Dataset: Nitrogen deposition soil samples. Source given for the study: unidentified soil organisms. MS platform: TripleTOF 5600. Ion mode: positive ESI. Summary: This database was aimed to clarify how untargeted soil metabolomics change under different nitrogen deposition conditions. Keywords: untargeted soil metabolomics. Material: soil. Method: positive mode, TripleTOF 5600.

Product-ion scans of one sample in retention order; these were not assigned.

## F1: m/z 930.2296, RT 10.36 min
MAIN PEAKS (>15%): [341.024 355.072 930.225]
OTHER PEAKS (<15%): [80.050 267.003 281.050 371.097 429.094 446.126 895.701]

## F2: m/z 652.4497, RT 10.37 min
MAIN PEAKS (>15%): [339.290 353.266 439.195 495.266 551.335 607.385 607.408 617.512 652.450]
OTHER PEAKS (<15%): [97.101 169.123 279.236 383.142 384.412 511.493 599.586 617.551 634.577 634.617]

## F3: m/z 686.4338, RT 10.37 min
MAIN PEAKS (>15%): [80.050 386.339 387.339 607.387 668.615 686.435]
OTHER PEAKS (<15%): [105.069 384.327 385.328 402.354 403.369 404.365 495.265 650.565 669.644]

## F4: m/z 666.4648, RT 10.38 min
MAIN PEAKS (>15%): [648.644 666.456]
OTHER PEAKS (<15%): [366.370 381.382 383.392 384.327 384.396 385.324 402.365 411.362 439.226 495.260 551.332 607.366 607.399 607.412 648.563 648.582 648.689]

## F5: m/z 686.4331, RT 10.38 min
MAIN PEAKS (>15%): [80.051 386.342 387.345 668.613]
OTHER PEAKS (<15%): [384.323 384.345 384.393 385.328 401.348 402.353 403.363 403.379 404.376 439.199 495.257 551.329 607.385 633.510 650.622 669.618 669.644 686.432]

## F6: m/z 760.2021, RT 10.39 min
MAIN PEAKS (>15%): [384.323 401.353 665.592 683.606 701.615]
OTHER PEAKS (<15%): [355.073 754.530 754.562 760.210]

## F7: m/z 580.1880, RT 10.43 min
MAIN PEAKS (>15%): [223.063 250.236 265.018 281.053 341.023 415.032 503.081 562.505]
OTHER PEAKS (<15%): [46.066 60.083 73.050 147.067]

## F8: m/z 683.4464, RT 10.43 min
MAIN PEAKS (>15%): [382.389 384.324 401.348 647.633 665.605]
OTHER PEAKS (<15%): [100.112 381.392 383.388 645.650 647.563 665.660]

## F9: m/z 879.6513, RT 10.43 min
MAIN PEAKS (>15%): [195.035 667.626 879.645]
OTHER PEAKS (<15%): [116.968 134.979 384.325 667.597 685.630]

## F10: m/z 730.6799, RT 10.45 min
MAIN PEAKS (>15%): [384.326 386.342 401.354 403.369 667.612 685.622 707.605]
OTHER PEAKS (<15%): [730.678]

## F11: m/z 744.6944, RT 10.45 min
MAIN PEAKS (>15%): [384.329 386.344 401.355 403.370 667.614 685.627]
OTHER PEAKS (<15%): [744.696]

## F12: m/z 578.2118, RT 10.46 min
MAIN PEAKS (>15%): [60.083 289.217 311.265 560.479 560.514 561.475 578.217]
OTHER PEAKS (<15%): [107.082 121.100 137.137 221.189 276.269 288.196 290.245 295.221 306.237 337.290 415.042 488.309 515.483 542.450 542.469]

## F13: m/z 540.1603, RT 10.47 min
MAIN PEAKS (>15%): [147.066 149.063 265.023 281.052 282.053 283.049 284.049 285.046 326.967 328.966 330.962 419.027 507.103 523.128 540.157]
OTHER PEAKS (<15%): [73.048 148.068 207.032 248.990 267.014 343.021 345.014]

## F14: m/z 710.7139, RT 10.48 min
MAIN PEAKS (>15%): [381.385 383.400 647.643 665.651]
OTHER PEAKS (<15%): [100.113 364.356 366.370]

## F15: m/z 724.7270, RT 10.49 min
MAIN PEAKS (>15%): [381.383 383.398 647.643 665.654]
OTHER PEAKS (<15%): [100.113 364.358 366.369]

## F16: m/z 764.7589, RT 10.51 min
MAIN PEAKS (>15%): [647.636 665.648]
OTHER PEAKS (<15%): [366.369 381.385 383.400]

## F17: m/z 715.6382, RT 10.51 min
MAIN PEAKS (>15%): [262.254 263.253 383.393 517.476 535.487 647.642 697.542]
OTHER PEAKS (<15%): [259.237 276.267 277.276 364.348 366.361 367.278 381.377 381.395 383.413 386.331 519.483 521.557 607.565 625.555 643.556]

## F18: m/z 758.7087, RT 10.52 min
MAIN PEAKS (>15%): [74.098 667.605 758.708]
OTHER PEAKS (<15%): [384.321 386.344 393.338 395.372 401.350 411.363 550.515 665.595 667.647 683.611 685.619 695.621 695.652 699.615 713.644 722.603 736.486 736.526 740.549]

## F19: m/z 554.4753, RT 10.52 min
MAIN PEAKS (>15%): [311.258 536.502]
OTHER PEAKS (<15%): [80.052 238.247 244.238 283.223 292.294 310.306 518.491 519.436 519.452 536.462]

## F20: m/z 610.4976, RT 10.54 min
MAIN PEAKS (>15%): [610.500]
OTHER PEAKS (<15%): [73.049 221.083 222.084 266.998 268.000 281.050 282.055 327.336 336.329 340.286 355.070 356.070 400.981 415.039 574.563 575.449 575.497 575.538 592.535 592.566 593.456]

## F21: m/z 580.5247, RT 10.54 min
MAIN PEAKS (>15%): [308.255 310.304 562.522]
OTHER PEAKS (<15%): [95.085 95.089 110.073 121.106 272.262 290.251 292.299 526.484 534.490 544.466 562.476 562.497 562.548 563.505]

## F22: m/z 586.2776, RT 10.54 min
MAIN PEAKS (>15%): [133.066 362.181 474.314 530.368 551.462 551.498 568.523 586.275]
OTHER PEAKS (<15%): [83.088 85.104 89.059 105.071 109.101 163.074 177.111 195.033 287.264 299.258 311.256 451.394 568.495 580.479]

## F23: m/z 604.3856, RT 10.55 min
MAIN PEAKS (>15%): [121.066 177.126 207.101 263.165 339.288 427.254 475.234 586.466 604.377]
OTHER PEAKS (<15%): [87.042 95.085 163.074 173.130 219.140 395.360 397.365 531.298 531.312 531.379 553.288 569.529 587.459]

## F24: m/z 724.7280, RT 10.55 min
MAIN PEAKS (>15%): [647.643 665.656]
OTHER PEAKS (<15%): [364.358 366.367 381.386 383.398]

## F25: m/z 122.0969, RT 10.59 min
MAIN PEAKS (>15%): [77.038 79.054 106.064 107.072 122.095]
OTHER PEAKS (<15%): [41.041 51.024 53.040 65.039 66.047 78.035 80.050 81.069 92.049 94.063 120.079]

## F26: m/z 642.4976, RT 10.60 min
MAIN PEAKS (>15%): [276.234 318.279 360.326 563.458]
OTHER PEAKS (<15%): [80.051 381.279 624.561]

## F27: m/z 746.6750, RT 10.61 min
MAIN PEAKS (>15%): [384.326 401.352 665.593 683.604 701.620]
OTHER PEAKS (<15%): [355.301 669.627 746.673]

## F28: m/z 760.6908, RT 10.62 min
MAIN PEAKS (>15%): [384.329 401.352 665.598 701.619]
OTHER PEAKS (<15%): [367.308 666.605 683.605 683.629 760.700]

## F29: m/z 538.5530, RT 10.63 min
MAIN PEAKS (>15%): [147.064 151.147 223.087 250.255 281.049 282.046 283.045 283.062 284.046 417.032 502.462 505.094 521.506 521.520 521.549]
OTHER PEAKS (<15%): [79.056 97.100 225.061 282.059]

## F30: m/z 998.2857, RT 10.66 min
MAIN PEAKS (>15%): [281.052 341.016 355.069 371.101 384.323 401.350 429.087 445.111 503.106 981.847 998.278]
OTHER PEAKS (<15%): [267.001 355.299 367.290 445.130 519.149 663.581 665.627 963.220 963.267 963.827 981.886]

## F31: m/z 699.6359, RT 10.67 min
MAIN PEAKS (>15%): [381.378 384.325 400.357 681.552 681.621 699.628]
OTHER PEAKS (<15%): [262.250 263.251 282.286 355.293 364.347 382.311 400.338 401.350 417.384 519.504 645.588 645.607 645.660 663.570 663.597]

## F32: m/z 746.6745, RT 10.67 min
MAIN PEAKS (>15%): [384.324 401.352 665.597 683.608 701.619]
OTHER PEAKS (<15%): [669.608 693.627 746.671]

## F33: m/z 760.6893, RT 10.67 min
MAIN PEAKS (>15%): [384.324 401.353 665.594 683.599 701.613]
OTHER PEAKS (<15%): [395.369 684.613 760.697]

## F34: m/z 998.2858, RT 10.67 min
MAIN PEAKS (>15%): [281.052 341.019 355.069 371.098 429.086 445.122 503.104 963.245 981.873 998.281]
OTHER PEAKS (<15%): [207.030 223.062 266.996 297.094 369.120 384.317 384.332 401.361 429.113 665.615 963.201 981.833]

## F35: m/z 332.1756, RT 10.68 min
MAIN PEAKS (>15%): [91.055 105.069 108.054 115.059 116.051 122.068 133.059 133.064 134.071 135.073 144.090]

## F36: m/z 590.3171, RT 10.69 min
MAIN PEAKS (>15%): [173.080 373.189 573.278 573.402 590.313]
OTHER PEAKS (<15%): [83.050 85.102 89.060 111.043 129.056 155.068 221.081 227.127 269.241 291.239 373.171 572.515 573.321]

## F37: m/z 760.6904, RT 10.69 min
MAIN PEAKS (>15%): [384.324 401.350 665.596 683.607 701.617]
OTHER PEAKS (<15%): [395.367 683.570 760.684]

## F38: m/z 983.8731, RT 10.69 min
MAIN PEAKS (>15%): [384.325 401.347 665.596 965.856 983.867]
OTHER PEAKS (<15%): [355.300 665.561 683.587 683.611 947.861 965.812]

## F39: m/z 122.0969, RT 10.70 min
MAIN PEAKS (>15%): [77.039 79.054 106.064 107.073 122.095]
OTHER PEAKS (<15%): [41.040 51.024 53.039 65.039 66.048 78.035 80.049 80.064 81.070 92.049 94.066 105.055 120.080]

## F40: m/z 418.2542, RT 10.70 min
MAIN PEAKS (>15%): [46.069 101.061 111.043 129.055 135.080 183.098 201.111 401.217]
OTHER PEAKS (<15%): [55.053 83.053 383.215 401.244]

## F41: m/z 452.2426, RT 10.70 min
MAIN PEAKS (>15%): [80.050]
OTHER PEAKS (<15%): [134.069 147.078 149.087 255.162 407.340]

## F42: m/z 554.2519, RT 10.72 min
MAIN PEAKS (>15%): [80.050 518.486 536.499]
OTHER PEAKS (<15%): [133.066 135.075 262.253 263.271 266.997 280.257 298.275 316.286 536.545]

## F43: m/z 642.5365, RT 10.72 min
MAIN PEAKS (>15%): [318.281 343.188 360.324 563.449 607.489 642.537]
OTHER PEAKS (<15%): [80.049 276.234 381.293 495.454 589.467 589.479 607.441 607.532 624.544 624.565 625.459]

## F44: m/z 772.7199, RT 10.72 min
MAIN PEAKS (>15%): [386.346 403.372 695.609 695.649 713.638 735.610 735.632 737.547 772.713]
OTHER PEAKS (<15%): [88.111 354.327 412.354 412.369 429.375 626.539 626.572 665.591 667.611 695.676 704.612 713.672 735.671]

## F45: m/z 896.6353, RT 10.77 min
MAIN PEAKS (>15%): [195.039 369.264 387.275 666.605]
OTHER PEAKS (<15%): [145.051 373.262 383.284 401.288 413.370 413.389 414.383 537.498 549.315 684.618 699.536 702.603 702.618 715.592 717.546 751.536 843.680 878.658]

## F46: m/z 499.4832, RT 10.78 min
MAIN PEAKS (>15%): [240.229 254.238 268.263 482.352]
OTHER PEAKS (<15%): [81.069 83.084 89.063 109.103 133.085 161.132 251.233 268.255]

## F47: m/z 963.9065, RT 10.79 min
MAIN PEAKS (>15%): [413.375 645.620 963.911]
OTHER PEAKS (<15%): [97.068 189.160 364.355 381.393 395.368 645.656 646.603 663.629 663.658 945.845 945.882]

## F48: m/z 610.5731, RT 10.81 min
MAIN PEAKS (>15%): [221.084 266.999 281.052 355.070 356.071]
OTHER PEAKS (<15%): [73.048 147.066 222.084 268.001 282.052 326.969 400.986 401.986 415.037 416.038 490.058 578.120]

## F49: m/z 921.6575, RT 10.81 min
MAIN PEAKS (>15%): [267.000 578.548 596.562 772.560 772.605 904.641 921.663]
OTHER PEAKS (<15%): [73.050 221.086 281.048 400.988 578.578 596.584 754.561 754.580 754.599 904.695]

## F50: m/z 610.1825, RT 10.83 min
MAIN PEAKS (>15%): [221.084 266.998 281.051 355.069 400.984 610.181]
OTHER PEAKS (<15%): [73.048 147.065 326.965 371.098 415.035 489.054]

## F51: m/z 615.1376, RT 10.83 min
MAIN PEAKS (>15%): [73.048 147.065 221.085 222.088 250.970 265.024 266.996 269.004 281.049 282.049 283.048 284.052 355.067 357.059 357.075 358.063 358.080 359.055 360.061 400.987 403.986 582.119]

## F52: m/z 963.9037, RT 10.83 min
MAIN PEAKS (>15%): [645.627 663.636 945.893 963.903]
OTHER PEAKS (<15%): [381.385 927.892]

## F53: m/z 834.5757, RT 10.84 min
MAIN PEAKS (>15%): [495.266 551.325 607.394 663.451 834.580]
OTHER PEAKS (<15%): [686.415]

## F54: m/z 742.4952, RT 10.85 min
MAIN PEAKS (>15%): [80.051 495.264 551.328 607.391 663.451 742.493]
OTHER PEAKS (<15%): [439.203]

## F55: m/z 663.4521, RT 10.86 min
MAIN PEAKS (>15%): [383.138 439.200 495.261 496.263 551.323 552.324 607.384 663.446]
OTHER PEAKS (<15%): [327.076]

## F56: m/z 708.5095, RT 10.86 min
MAIN PEAKS (>15%): [439.200 495.264 551.326 607.388 663.451 708.510]
OTHER PEAKS (<15%): [383.139 685.440]

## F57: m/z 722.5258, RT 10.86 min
MAIN PEAKS (>15%): [495.265 551.325 607.389 663.450 722.524]
OTHER PEAKS (<15%): [60.083 383.141 439.199]

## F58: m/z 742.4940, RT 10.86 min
MAIN PEAKS (>15%): [80.051 495.267 551.327 607.389 663.452 742.494]
OTHER PEAKS (<15%): [439.202]

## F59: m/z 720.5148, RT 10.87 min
MAIN PEAKS (>15%): [299.261 523.476 667.601 685.427 703.621 720.506]
OTHER PEAKS (<15%): [384.329 385.329 386.337 402.354 403.358 551.310 685.617]

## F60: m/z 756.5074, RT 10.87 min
MAIN PEAKS (>15%): [94.065 495.268 607.396 663.458 720.650 738.564 756.499]
OTHER PEAKS (<15%): [218.202 384.326 385.322 551.325 663.495 664.440 721.584 738.595 739.529]

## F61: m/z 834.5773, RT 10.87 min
MAIN PEAKS (>15%): [495.264 551.331 607.390 663.459]
OTHER PEAKS (<15%): [171.098 172.116 654.573 664.456 686.437 834.583]

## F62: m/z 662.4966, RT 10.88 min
MAIN PEAKS (>15%): [439.202 495.266 551.329 607.388]
OTHER PEAKS (<15%): [327.080 383.141]

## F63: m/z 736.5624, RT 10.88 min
MAIN PEAKS (>15%): [74.098 383.141 439.203 495.265 551.328 607.389]
OTHER PEAKS (<15%): [327.076 496.268 663.425 663.453]
